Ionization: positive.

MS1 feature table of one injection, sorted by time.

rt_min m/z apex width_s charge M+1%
8.88 419.316 5.3e3 7 1 31
8.89 217.107 1.0e4 9 - -
8.97 236.070 4.0e3 2 - -
9.00 284.298 1.4e4 2 - -
9.00 209.203 1.4e4 3 - -
9.00 280.098 6.9e3 6 - -
9.00 310.311 5.0e3 1 - -
9.00 141.000 4.9e3 1 - -
9.00 167.995 4.3e3 1 - -
9.00 316.933 4.0e3 2 - -
9.01 217.104 1.3e4 12 - -
9.01 425.215 8.3e3 65 - -
9.02 229.142 9.2e3 22 - -
9.02 149.931 8.2e3 49 - -
9.03 229.139 8.8e3 4 - -
9.07 455.313 5.7e3 8 1 34
9.12 147.931 7.5e3 50 - -
9.13 217.107 1.2e4 3 - -
9.14 229.142 7.7e3 2 - -
9.16 270.279 4.0e3 8 - -
9.17 166.107 7.0e3 59 - -
9.21 270.279 4.3e3 4 - -
9.25 229.142 8.1e3 3 - -
9.28 217.104 1.2e4 16 - -
9.28 229.139 8.2e3 15 - -
9.33 217.107 1.1e4 2 - -
9.41 229.142 7.8e3 3 - -
9.43 229.139 7.7e3 4 - -
9.47 429.373 9.9e3 3 1 32
9.50 304.302 2.9e4 2 - -
9.50 216.918 2.1e4 3 - -
9.50 284.297 1.7e4 2 - -
9.50 209.203 1.6e4 2 - -
9.50 332.335 1.1e4 2 - -
9.50 141.002 7.1e3 1 - -
9.50 310.313 7.0e3 2 - -
9.50 393.212 6.2e3 2 - -
9.50 375.208 5.7e3 2 - -
9.50 316.933 5.3e3 3 - -
9.50 167.995 4.5e3 2 - -
